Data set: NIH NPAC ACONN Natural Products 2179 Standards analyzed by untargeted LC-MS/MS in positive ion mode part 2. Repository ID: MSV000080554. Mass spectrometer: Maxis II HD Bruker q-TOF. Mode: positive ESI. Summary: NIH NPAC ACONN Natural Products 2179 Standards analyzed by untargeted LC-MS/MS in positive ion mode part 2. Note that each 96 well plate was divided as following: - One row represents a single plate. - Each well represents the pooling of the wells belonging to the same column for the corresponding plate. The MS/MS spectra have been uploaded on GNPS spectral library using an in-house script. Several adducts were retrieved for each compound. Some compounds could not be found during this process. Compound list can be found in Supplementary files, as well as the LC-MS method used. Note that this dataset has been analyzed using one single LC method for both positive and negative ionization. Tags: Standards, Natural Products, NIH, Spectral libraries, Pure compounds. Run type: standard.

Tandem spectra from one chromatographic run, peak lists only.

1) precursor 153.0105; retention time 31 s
77.0188 ... 49
78.9958 ... 390
79.0205 ... 30
88.9615 ... 62
88.9916 ... 81
90.9793 ... 70
91.9892 ... 47
92.0059 ... 39
97.0074 ... 999
101.0135 ... 389
101.0371 ... 29
104.9962 ... 232
106.9751 ... 36
108.9600 ... 92
108.9879 ... 96
109.0101 ... 133
110.0195 ... 206
111.9952 ... 32
118.0179 ... 248
118.9872 ... 42
119.0161 ... 30
120.9901 ... 33
122.9704 ... 60
123.0095 ... 379
123.9750 ... 90
124.9864 ... 73
125.0077 ... 29
125.9627 ... 43
127.0034 ... 54
132.0169 ... 34
138.9959 ... 31
140.9802 ... 240
141.0160 ... 340
141.9885 ... 100
148.9844 ... 32
150.9650 ... 65

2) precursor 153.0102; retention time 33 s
78.9958 ... 369
79.0194 ... 39
87.9096 ... 24
88.9925 ... 31
90.9474 ... 70
90.9827 ... 54
92.0090 ... 54
93.9871 ... 21
97.0078 ... 999
101.0127 ... 174
102.9797 ... 20
104.0288 ... 26
104.9613 ... 22
104.9953 ... 72
106.9710 ... 22
107.9841 ... 21
108.9936 ... 36
110.0195 ... 310
118.0175 ... 96
122.9477 ... 47
123.0083 ... 231
132.0140 ... 31
138.9605 ... 22
140.9824 ... 102
141.0178 ... 271
141.9881 ... 38
150.9649 ... 53

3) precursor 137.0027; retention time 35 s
73.9786 ... 46
77.9672 ... 38
77.9866 ... 245
78.0128 ... 45
85.9594 ... 61
86.0026 ... 264
86.9923 ... 806
87.1244 ... 60
87.9898 ... 52
88.9706 ... 38
89.0695 ... 55
91.9691 ... 77
92.9864 ... 31
95.0073 ... 999
95.9994 ... 915
96.1072 ... 54
97.0002 ... 86
98.0800 ... 57
102.9604 ... 36
104.0139 ... 657
106.9776 ... 27
107.0005 ... 48
108.0065 ... 89
108.9951 ... 77
109.9603 ... 35
109.9886 ... 52
116.0068 ... 174
116.9970 ... 44
125.0142 ... 55

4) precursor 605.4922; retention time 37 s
95.0110 ... 39
120.9427 ... 29
123.9919 ... 58
137.9242 ... 85
150.9532 ... 83
152.9482 ... 501
154.9463 ... 62
155.9340 ... 183
168.9665 ... 67
170.9587 ... 999
171.9612 ... 74
172.9536 ... 40
173.9459 ... 50
174.9531 ... 31
186.9725 ... 32
188.9268 ... 29
188.9702 ... 152
189.9643 ... 33
247.9371 ... 58
250.9128 ... 38
319.9285 ... 37
321.9190 ... 51
489.4752 ... 67
527.4814 ... 68
536.4899 ... 142
544.4973 ... 37
545.0081 ... 33
545.4902 ... 954
545.9850 ... 167
546.4931 ... 108
565.9612 ... 77
566.4754 ... 76
566.6914 ... 47
566.9562 ... 30
575.4853 ... 200
575.9982 ... 40

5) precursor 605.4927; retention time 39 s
95.0126 ... 66
137.9240 ... 84
150.9501 ... 87
152.9493 ... 649
154.9455 ... 42
155.9336 ... 211
168.9618 ... 73
170.9584 ... 999
171.9594 ... 110
172.9534 ... 82
173.9456 ... 81
188.9679 ... 227
247.9275 ... 89
248.9163 ... 30
250.9065 ... 50
256.9661 ... 47
319.9273 ... 38
320.9185 ... 43
321.9352 ... 55
413.9340 ... 45
431.9511 ... 31
433.9383 ... 41
453.9486 ... 32
454.9375 ... 31
489.4870 ... 31
527.4824 ... 31
536.4860 ... 93
545.4896 ... 765
545.9893 ... 294
546.4837 ... 89
565.9625 ... 87
566.4899 ... 96
566.9536 ... 55
575.4843 ... 243
576.0035 ... 32
576.9813 ... 31

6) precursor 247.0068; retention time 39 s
78.9975 ... 24
90.9024 ... 47
97.0067 ... 29
99.0027 ... 85
108.9117 ... 39
116.9658 ... 21
125.0022 ... 226
125.9748 ... 67
127.9899 ... 86
140.9954 ... 251
143.0123 ... 433
143.9842 ... 332
153.8957 ... 164
153.9689 ... 20
156.9564 ... 30
157.0119 ... 27
159.0077 ... 999
168.9191 ... 119
168.9919 ... 323
169.9809 ... 21
170.8960 ... 30
170.9393 ... 23
171.9036 ... 400
171.9775 ... 32
184.9404 ... 25
186.9299 ... 391
187.0029 ... 725
189.9179 ... 90
201.0035 ... 24

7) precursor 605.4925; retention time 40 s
95.0122 ... 43
137.9249 ... 135
138.9502 ... 33
150.9536 ... 56
151.9480 ... 24
152.9488 ... 354
153.9428 ... 61
153.9882 ... 29
155.9340 ... 279
168.9632 ... 22
170.9583 ... 999
171.9575 ... 52
172.9558 ... 47
173.9443 ... 56
175.9887 ... 34
188.9710 ... 159
245.9344 ... 35
247.9330 ... 101
248.9136 ... 39
249.9353 ... 23
259.9400 ... 34
299.9282 ... 22
321.9291 ... 81
489.4758 ... 43
536.4846 ... 107
544.4763 ... 48
544.9872 ... 59
545.4878 ... 660
545.9875 ... 100
546.4888 ... 51
565.9731 ... 83
566.4922 ... 48
566.9435 ... 36
568.5179 ... 24
575.4869 ... 206
575.9993 ... 49

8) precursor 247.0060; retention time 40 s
90.9034 ... 47
99.0030 ... 40
108.9140 ... 33
109.9776 ... 39
125.0014 ... 97
125.9737 ... 54
140.9960 ... 144
143.0130 ... 456
143.9837 ... 228
144.0152 ... 28
148.1198 ... 26
153.8944 ... 184
159.0078 ... 999
160.0090 ... 46
168.9179 ... 127
168.9920 ... 366
171.9073 ... 233
171.9781 ... 26
173.9043 ... 35
186.9299 ... 353
187.0039 ... 424
189.9145 ... 74
199.0111 ... 20
204.9409 ... 36

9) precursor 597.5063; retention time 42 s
136.9727 ... 72
154.9907 ... 72
170.9678 ... 88
229.0738 ... 66
238.0881 ... 62
245.9122 ... 78
247.9599 ... 70
249.9351 ... 75
269.9227 ... 61
270.9382 ... 113
317.1284 ... 78
317.7034 ... 142
336.9547 ... 78
351.7568 ... 65
371.9223 ... 73
391.9372 ... 67
413.9383 ... 70
431.9363 ... 57
442.4856 ... 108
444.5165 ... 69
449.9658 ... 77
451.4800 ... 123
453.9427 ... 118
463.4814 ... 71
489.4556 ... 88
498.4967 ... 73
507.4950 ... 116
512.7910 ... 63
519.4960 ... 403
528.4953 ... 999
528.9874 ... 79
536.9897 ... 60
545.4801 ... 73
545.9547 ... 82
565.9585 ... 77
566.9474 ... 86

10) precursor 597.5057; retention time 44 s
136.9736 ... 304
150.9516 ... 142
152.9464 ... 145
154.0003 ... 87
154.9822 ... 101
170.9573 ... 196
172.9952 ... 142
188.9749 ... 48
216.9833 ... 49
232.9234 ... 54
245.9377 ... 52
246.9126 ... 72
297.9425 ... 47
307.0830 ... 52
321.0311 ... 82
355.9079 ... 54
433.9391 ... 100
451.4857 ... 148
472.4781 ... 88
477.1489 ... 77
483.9603 ... 55
498.4990 ... 54
500.8246 ... 67
507.4954 ... 94
516.7844 ... 57
519.4834 ... 120
519.9922 ... 249
520.5143 ... 70
522.8449 ... 61
528.4960 ... 999
529.0016 ... 78
529.4870 ... 65
537.4938 ... 83
545.4887 ... 151
545.9548 ... 141
565.9812 ... 220

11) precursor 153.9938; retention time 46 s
78.9957 ... 249
79.0179 ... 152
87.9050 ... 142
88.9699 ... 56
88.9905 ... 83
97.0077 ... 999
99.0030 ... 103
100.9402 ... 57
105.9923 ... 76
106.9895 ... 90
108.9906 ... 104
117.9196 ... 48
119.0147 ... 86
124.9834 ... 31
133.9492 ... 67
135.9350 ... 77
138.9516 ... 87
140.9781 ... 124
141.0155 ... 106
142.0183 ... 65
142.9814 ... 151

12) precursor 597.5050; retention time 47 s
93.0161 ... 56
94.9957 ... 56
136.9709 ... 66
152.9507 ... 112
154.9843 ... 296
166.0182 ... 59
170.9599 ... 135
175.9875 ... 52
206.9274 ... 54
247.9368 ... 137
256.9698 ... 58
319.8649 ... 66
321.9312 ... 140
395.4876 ... 180
442.4876 ... 204
472.4886 ... 151
498.5048 ... 141
507.4959 ... 70
507.9889 ... 68
519.1467 ... 53
519.4926 ... 329
519.9139 ... 53
520.0215 ... 123
526.2610 ... 54
528.4968 ... 999
528.7579 ... 55
528.9908 ... 414
529.4973 ... 81
536.4791 ... 72
537.5105 ... 301
539.9635 ... 60
545.4408 ... 61
545.4929 ... 75
545.9570 ... 82
546.0054 ... 54
565.9449 ... 68

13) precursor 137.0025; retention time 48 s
74.0089 ... 50
76.9792 ... 57
77.9857 ... 48
78.9944 ... 26
86.0047 ... 209
86.9914 ... 775
87.0830 ... 52
87.9282 ... 40
87.9992 ... 41
89.0614 ... 24
91.0349 ... 21
94.0022 ... 54
95.0101 ... 999
96.0002 ... 409
96.0336 ... 20
97.9928 ... 40
98.9668 ... 48
98.9969 ... 47
102.9504 ... 31
104.0149 ... 590
106.9780 ... 40
107.9907 ... 44
116.0043 ... 104
125.0127 ... 30
126.0124 ... 62
134.9210 ... 40

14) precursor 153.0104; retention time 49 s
71.9610 ... 60
74.9292 ... 66
76.9622 ... 42
78.9933 ... 426
79.0145 ... 44
88.9704 ... 60
88.9913 ... 46
90.9766 ... 147
92.0051 ... 40
96.9528 ... 55
97.0078 ... 999
99.0127 ... 38
101.0085 ... 144
104.9942 ... 97
106.9719 ... 75
106.9909 ... 58
108.9548 ... 35
108.9901 ... 199
109.0113 ... 277
110.0219 ... 256
111.0203 ... 53
114.9956 ... 59
118.0170 ... 292
118.9256 ... 33
120.9507 ... 33
122.9690 ... 173
123.0076 ... 127
123.9786 ... 55
124.9983 ... 46
132.0150 ... 47
139.0011 ... 120
140.9804 ... 212
141.0171 ... 375
141.9878 ... 37
148.9703 ... 50
150.9653 ... 56

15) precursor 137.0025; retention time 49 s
77.9897 ... 164
78.0154 ... 77
78.9908 ... 53
80.0122 ... 62
86.0037 ... 109
86.9756 ... 129
86.9926 ... 953
87.9288 ... 50
90.9465 ... 34
95.0096 ... 950
95.9986 ... 999
96.9939 ... 46
97.0093 ... 37
97.9938 ... 39
99.0043 ... 49
100.0022 ... 48
101.9509 ... 29
101.9988 ... 51
102.9530 ... 69
103.9245 ... 36
104.0153 ... 432
107.0051 ... 116
108.0109 ... 93
116.0059 ... 207
118.9201 ... 48
118.9502 ... 34
120.9618 ... 31
124.9865 ... 53
125.0107 ... 199
134.0138 ... 48
134.9172 ... 32

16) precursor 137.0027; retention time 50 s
71.0884 ... 23
76.9955 ... 47
77.9864 ... 214
78.9698 ... 38
78.9919 ... 36
86.0023 ... 290
86.9914 ... 524
87.9311 ... 47
87.9973 ... 220
90.0580 ... 31
94.0702 ... 27
94.9581 ... 28
95.0101 ... 999
95.9989 ... 550
97.0074 ... 74
102.9501 ... 39
102.9963 ... 26
104.0123 ... 252
106.9989 ... 45
108.0140 ... 32
116.0059 ... 46
116.9937 ... 63
125.0106 ... 36

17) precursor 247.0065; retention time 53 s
70.9565 ... 30
79.0162 ... 25
84.9564 ... 29
90.9042 ... 91
97.0106 ... 45
108.9124 ... 72
109.9764 ... 52
124.9819 ... 27
125.0002 ... 110
125.9721 ... 45
126.9259 ... 32
127.9886 ... 32
128.9223 ... 24
139.0926 ... 24
140.9990 ... 271
142.0132 ... 22
143.0131 ... 410
143.9839 ... 274
153.8942 ... 170
158.9585 ... 21
159.0085 ... 999
159.2061 ... 27
161.9949 ... 43
168.9180 ... 146
168.9925 ... 308
171.9058 ... 341
171.9784 ... 28
173.8982 ... 41
180.0385 ... 21
186.9296 ... 367
187.0024 ... 423
189.9138 ... 33
204.9407 ... 42

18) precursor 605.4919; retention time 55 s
135.9283 ... 29
137.9234 ... 91
150.9516 ... 82
152.9473 ... 626
153.9453 ... 31
155.9317 ... 210
162.0356 ... 32
168.9601 ... 64
169.9699 ... 32
170.9589 ... 999
171.9587 ... 71
172.9516 ... 42
173.9444 ... 116
175.9866 ... 43
188.9690 ... 177
212.9151 ... 29
236.9608 ... 30
247.9299 ... 46
319.9326 ... 54
321.9252 ... 42
341.9468 ... 49
453.9379 ... 42
488.4830 ... 31
489.4766 ... 34
527.4734 ... 45
536.5012 ... 99
537.9750 ... 32
544.4944 ... 56
545.4861 ... 799
545.9906 ... 100
546.4932 ... 86
547.0037 ... 30
566.4822 ... 85
567.0162 ... 30
575.4861 ... 233
575.9890 ... 114

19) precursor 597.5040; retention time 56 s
95.0119 ... 86
136.9740 ... 120
144.0004 ... 72
149.9695 ... 85
155.9352 ... 60
156.9807 ... 126
170.9534 ... 74
172.9891 ... 141
223.0260 ... 61
265.9411 ... 88
320.9277 ... 102
322.2364 ... 86
323.9923 ... 65
358.9390 ... 57
398.8348 ... 67
404.4958 ... 68
442.4834 ... 146
442.7318 ... 69
450.9814 ... 92
451.4917 ... 170
458.8719 ... 73
474.4100 ... 62
495.1702 ... 58
507.4981 ... 185
519.4874 ... 514
519.7295 ... 65
519.9934 ... 213
528.4974 ... 999
528.8349 ... 73
529.0027 ... 303
529.4987 ... 183
537.0475 ... 56
537.5112 ... 133
537.9938 ... 192
540.0123 ... 65
566.0242 ... 65

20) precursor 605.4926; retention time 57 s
93.0194 ... 45
95.0111 ... 41
100.0024 ... 41
123.9926 ... 102
150.9513 ... 42
152.9196 ... 58
152.9474 ... 619
153.9465 ... 58
155.9352 ... 147
168.9636 ... 90
170.9579 ... 941
171.9587 ... 77
172.9555 ... 36
173.9462 ... 105
183.9574 ... 54
188.9684 ... 128
190.9678 ... 37
236.9482 ... 35
245.9409 ... 62
247.9311 ... 65
319.9290 ... 35
321.9278 ... 85
453.9395 ... 71
453.9776 ... 53
489.4740 ... 102
527.4725 ... 62
536.4862 ... 125
544.4888 ... 93
545.4872 ... 999
545.9892 ... 290
546.4840 ... 43
546.5141 ... 49
565.9584 ... 113
566.4875 ... 138
566.9504 ... 124
575.4899 ... 133

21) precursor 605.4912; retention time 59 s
94.9949 ... 30
95.0089 ... 42
137.9206 ... 72
144.9906 ... 32
148.0516 ... 33
150.9564 ... 48
152.9490 ... 376
153.9539 ... 31
154.9447 ... 39
155.9356 ... 57
168.9652 ... 91
170.9587 ... 896
171.9619 ... 41
172.9525 ... 58
173.9447 ... 60
175.9949 ... 30
188.9656 ... 131
203.9632 ... 47
245.9371 ... 69
247.9341 ... 58
266.9333 ... 28
288.1211 ... 80
321.9326 ... 40
411.9547 ... 27
536.4752 ... 48
539.6662 ... 31
544.4987 ... 33
545.4863 ... 999
545.9913 ... 195
546.4974 ... 75
549.8121 ... 27
565.9591 ... 68
566.4916 ... 76
566.9659 ... 42
575.4879 ... 124
576.0024 ... 54

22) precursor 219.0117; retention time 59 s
78.9949 ... 41
79.0207 ... 51
90.9456 ... 32
99.0007 ... 33
107.9621 ... 37
108.9915 ... 25
110.9825 ... 39
120.9793 ... 27
121.9700 ... 28
122.9896 ... 31
125.9724 ... 39
127.9426 ... 33
134.9588 ... 60
135.1176 ... 29
138.9545 ... 29
140.9969 ... 182
141.9875 ... 50
142.9765 ... 25
143.9279 ... 65
143.9842 ... 648
152.9610 ... 21
157.9722 ... 34
158.9563 ... 68
159.0076 ... 999
161.0052 ... 63
165.9680 ... 29
167.9696 ... 20
173.0222 ... 35
174.9576 ... 54
174.9878 ... 49
177.0129 ... 58
182.0203 ... 30
219.0116 ... 168

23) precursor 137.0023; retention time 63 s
70.9572 ... 24
77.9871 ... 186
78.9701 ... 29
79.0203 ... 29
82.0071 ... 32
86.0033 ... 94
86.9536 ... 45
86.9921 ... 342
89.8740 ... 28
90.9458 ... 30
91.9769 ... 28
95.0097 ... 999
95.0999 ... 31
95.9984 ... 667
97.0089 ... 49
99.0050 ... 62
100.9374 ... 24
102.9534 ... 36
104.0144 ... 371
107.0006 ... 21
109.9897 ... 31
116.0066 ... 59
116.9903 ... 44
118.9881 ... 34
125.0113 ... 117

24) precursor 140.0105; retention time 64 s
76.9627 ... 45
78.9950 ... 85
88.9924 ... 48
90.9896 ... 33
95.0062 ... 49
97.0094 ... 999
98.9775 ... 110
99.0038 ... 445
109.9763 ... 44
110.0073 ... 64
111.0059 ... 43
118.9952 ... 51
122.9874 ... 50
123.9798 ... 54
124.9647 ... 119
124.9862 ... 48
125.0093 ... 88
125.9718 ... 42
127.9520 ... 36
132.9632 ... 48

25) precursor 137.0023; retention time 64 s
76.9991 ... 68
77.9870 ... 187
78.0683 ... 71
79.0211 ... 52
85.9011 ... 31
86.0023 ... 442
86.9936 ... 473
87.0611 ... 40
89.0485 ... 20
91.0743 ... 48
92.0165 ... 73
95.0092 ... 999
95.0748 ... 34
95.9987 ... 711
97.0025 ... 119
99.0043 ... 26
100.0030 ... 32
100.9463 ... 28
104.0142 ... 196
105.0054 ... 42
107.0037 ... 30
107.9896 ... 42
108.0101 ... 49
108.9940 ... 93
115.9376 ... 23
115.9601 ... 29
116.0067 ... 109
117.0036 ... 36
125.0111 ... 198

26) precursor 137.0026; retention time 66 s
71.0045 ... 44
77.0994 ... 35
77.9869 ... 203
78.9952 ... 30
86.0009 ... 145
86.9918 ... 606
87.9542 ... 22
88.9519 ... 36
88.9880 ... 31
94.9675 ... 40
95.0092 ... 999
95.1291 ... 34
95.9985 ... 881
97.0087 ... 30
97.9954 ... 37
104.0136 ... 362
116.0066 ... 124
119.9216 ... 22
125.0121 ... 154

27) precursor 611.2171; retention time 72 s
147.0454 ... 107
177.0571 ... 58
270.1114 ... 36
288.1231 ... 999
289.1269 ... 113

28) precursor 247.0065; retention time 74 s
90.9041 ... 78
99.0022 ... 57
108.8753 ... 39
108.9131 ... 48
109.9796 ... 155
123.0064 ... 60
123.0876 ... 39
125.0025 ... 199
125.9710 ... 32
127.9850 ... 42
134.9240 ... 33
139.0014 ... 28
140.9966 ... 405
143.0122 ... 681
143.9833 ... 298
144.0133 ... 27
145.0080 ... 46
146.0500 ... 30
152.9563 ... 27
153.8935 ... 215
154.8958 ... 42
157.0140 ... 36
159.0067 ... 999
159.9874 ... 27
160.0095 ... 25
168.9205 ... 170
168.9908 ... 281
171.9057 ... 363
171.9787 ... 40
185.0089 ... 41
186.9298 ... 481
187.0025 ... 766
189.9153 ... 74
195.0081 ... 25
220.8905 ... 33
236.9868 ... 29

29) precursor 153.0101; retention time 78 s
72.9317 ... 97
78.9954 ... 255
88.9599 ... 48
88.9926 ... 99
91.9503 ... 41
92.9988 ... 51
96.9864 ... 45
97.0076 ... 999
98.9456 ... 50
100.9959 ... 84
104.9600 ... 76
104.9945 ... 33
105.9212 ... 38
108.8869 ... 54
108.9912 ... 131
110.0182 ... 436
118.0127 ... 60
122.9674 ... 68
123.0093 ... 195
123.9852 ... 65
124.9859 ... 53
125.9376 ... 51
126.9970 ... 49
137.0167 ... 70
138.9754 ... 59
139.0011 ... 94
140.0098 ... 43
140.9806 ... 379
141.0210 ... 112
141.9925 ... 41

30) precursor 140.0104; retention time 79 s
72.9676 ... 192
78.9676 ... 127
78.9977 ... 863
79.0200 ... 449
80.9876 ... 266
90.9881 ... 193
92.9935 ... 156
97.0052 ... 999
99.0024 ... 567
105.9586 ... 312
110.0077 ... 151
110.9880 ... 91
113.0061 ... 63
122.9705 ... 121
124.9655 ... 595
124.9853 ... 144
127.0690 ... 82

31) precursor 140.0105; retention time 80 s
76.9618 ... 120
78.9950 ... 604
79.0116 ... 186
80.9882 ... 393
88.9910 ... 184
93.9853 ... 149
97.0099 ... 999
99.0042 ... 945
108.9977 ... 150
110.0104 ... 320
117.0066 ... 450
122.0183 ... 197
124.9650 ... 699
125.0020 ... 130
125.9749 ... 125
134.9612 ... 105
137.9453 ... 242

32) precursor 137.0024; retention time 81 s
76.9982 ... 43
77.9902 ... 41
78.9838 ... 64
79.9054 ... 58
86.0014 ... 97
86.1225 ... 35
86.9924 ... 919
87.0536 ... 40
87.9293 ... 139
95.0099 ... 999
95.9986 ... 503
96.9980 ... 92
104.0138 ... 383
108.0112 ... 57
118.0063 ... 81
125.0098 ... 39
134.9710 ... 39

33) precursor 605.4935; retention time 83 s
74.9317 ... 45
78.0127 ... 36
134.9221 ... 34
137.9244 ... 203
143.0648 ... 31
150.9516 ... 44
152.9475 ... 652
153.9442 ... 108
155.9351 ... 243
168.9618 ... 140
170.9579 ... 930
171.9616 ... 68
172.9473 ... 79
173.9427 ... 96
188.9707 ... 253
212.9204 ... 31
236.9643 ... 45
246.9261 ... 43
247.9324 ... 181
317.9323 ... 31
430.8233 ... 35
433.9459 ... 59
489.9755 ... 35
517.3086 ... 32
523.9451 ... 37
527.4836 ... 30
536.4789 ... 147
545.3938 ... 55
545.4889 ... 999
545.9860 ... 194
546.4522 ... 47
546.4909 ... 79
565.9632 ... 105
566.4868 ... 68
575.4890 ... 208
576.5204 ... 42

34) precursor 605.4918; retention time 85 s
123.9944 ... 42
137.9251 ... 78
142.0328 ... 38
150.9545 ... 81
151.9522 ... 31
152.9495 ... 405
154.9457 ... 39
155.9341 ... 165
157.9295 ... 30
170.9577 ... 999
171.9374 ... 38
171.9591 ... 32
172.9571 ... 62
173.9465 ... 29
174.9974 ... 34
188.9676 ... 95
245.9371 ... 68
247.9336 ... 86
292.9254 ... 41
319.9354 ... 32
321.9312 ... 73
370.9671 ... 31
418.8686 ... 29
433.9420 ... 40
451.9453 ... 41
544.4954 ... 34
545.4883 ... 803
545.9091 ... 42
545.9914 ... 175
546.4974 ... 67
556.9930 ... 37
565.9584 ... 91
566.5011 ... 84
566.9855 ... 68
575.4907 ... 98
576.4802 ... 35

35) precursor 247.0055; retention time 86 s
72.9331 ... 27
81.0183 ... 36
90.9035 ... 95
100.9978 ... 24
103.9750 ... 27
108.9155 ... 61
109.9780 ... 27
111.9721 ... 26
125.0035 ... 253
125.9697 ... 137
126.9237 ... 53
126.9964 ... 31
127.9887 ... 24
140.9962 ... 85
142.9853 ... 29
143.0114 ... 459
143.0840 ... 26
143.9833 ... 449
144.9914 ... 46
145.9888 ... 30
153.8956 ... 276
153.9724 ... 24
157.0171 ... 24
159.0073 ... 999
161.9878 ... 25
168.9195 ... 219
168.9915 ... 216
171.9060 ... 391
173.8994 ... 25
186.9259 ... 528
187.0028 ... 631
187.9323 ... 37
188.9135 ... 44
189.9151 ... 133
191.9140 ... 28
194.9242 ... 28

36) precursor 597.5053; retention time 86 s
95.0135 ... 41
154.9855 ... 87
170.9575 ... 47
173.9962 ... 42
206.9996 ... 78
250.9049 ... 85
268.9188 ... 37
271.9221 ... 32
321.9201 ... 68
341.9218 ... 43
350.9713 ... 32
399.9241 ... 40
404.9879 ... 32
413.9411 ... 40
452.2293 ... 38
454.9256 ... 51
480.4810 ... 36
484.8557 ... 34
498.9791 ... 41
507.4914 ... 32
507.8791 ... 33
508.0032 ... 66
508.2528 ... 40
519.4963 ... 363
519.7473 ... 52
528.4962 ... 999
529.0012 ... 177
530.4541 ... 36
530.5009 ... 34
537.4954 ... 119
538.5039 ... 40
545.9297 ... 58
558.5116 ... 32
565.9633 ... 57
566.9200 ... 34
567.9617 ... 36

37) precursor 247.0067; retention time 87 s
90.9049 ... 71
99.0017 ... 22
108.9147 ... 43
109.9733 ... 31
115.0563 ... 21
115.9395 ... 24
117.0141 ... 29
117.9168 ... 29
118.9052 ... 21
123.0074 ... 23
125.0007 ... 129
125.9702 ... 28
126.9236 ... 23
135.1010 ... 25
140.9583 ... 24
140.9953 ... 71
143.0125 ... 496
143.9827 ... 244
144.9275 ... 21
145.9262 ... 28
153.8948 ... 337
159.0082 ... 999
168.9176 ... 198
168.9922 ... 376
169.9965 ... 28
170.9104 ... 23
171.9042 ... 323
172.9103 ... 22
176.0029 ... 22
186.9285 ... 310
187.0024 ... 264
188.9202 ... 35
189.9183 ... 120
191.0064 ... 25

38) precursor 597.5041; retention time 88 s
80.9933 ... 41
92.0217 ... 55
136.9705 ... 160
142.9930 ... 47
150.9648 ... 59
152.9476 ... 86
154.9887 ... 80
170.9576 ... 58
210.9807 ... 42
221.9455 ... 41
237.9644 ... 84
248.9155 ... 124
271.9437 ... 53
299.1345 ... 59
319.9330 ... 97
360.9474 ... 59
378.3843 ... 41
433.9312 ... 43
442.4922 ... 52
442.9970 ... 61
451.4944 ... 175
454.9405 ... 55
498.9970 ... 65
500.8979 ... 44
507.4961 ... 150
519.4922 ... 254
519.7299 ... 58
520.4915 ... 112
528.4946 ... 999
528.6481 ... 40
528.9978 ... 344
537.4991 ... 104
545.4937 ... 55
545.9510 ... 54
565.9781 ... 89
590.4650 ... 45

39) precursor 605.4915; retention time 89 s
137.9250 ... 72
152.9036 ... 60
152.9481 ... 470
153.9418 ... 67
155.9344 ... 225
156.9639 ... 40
168.9645 ... 80
170.9575 ... 999
171.9547 ... 136
172.9533 ... 68
173.9491 ... 90
175.9870 ... 46
188.9670 ... 142
247.9327 ... 140
265.9453 ... 73
319.9331 ... 112
321.9303 ... 70
347.1704 ... 36
453.9432 ... 35
508.8414 ... 37
527.5107 ... 35
536.4862 ... 64
544.4848 ... 40
544.9724 ... 42
545.0680 ... 44
545.4849 ... 789
545.9879 ... 194
546.4893 ... 115
546.9820 ... 51
565.9614 ... 96
566.4819 ... 86
567.2199 ... 44
567.9733 ... 40
575.4886 ... 184
575.9725 ... 49
576.4883 ... 56

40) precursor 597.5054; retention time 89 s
136.9733 ... 65
138.9652 ... 50
153.0004 ... 84
154.9873 ... 263
170.9534 ... 95
172.9937 ... 148
190.9662 ... 69
193.9570 ... 55
203.9625 ... 51
345.0757 ... 51
358.9416 ... 53
362.9409 ... 104
366.8692 ... 80
377.9468 ... 58
377.9836 ... 110
404.4889 ... 114
442.4839 ... 130
451.4739 ... 90
453.9721 ... 57
460.4801 ... 117
489.4825 ... 159
498.4873 ... 154
498.9947 ... 55
507.5039 ... 189
518.2899 ... 88
519.4860 ... 610
519.9875 ... 147
528.4981 ... 999
528.6451 ... 53
528.7039 ... 73
528.9960 ... 160
539.9885 ... 62
545.9755 ... 224
565.9309 ... 200
565.9607 ... 198
566.9601 ... 83
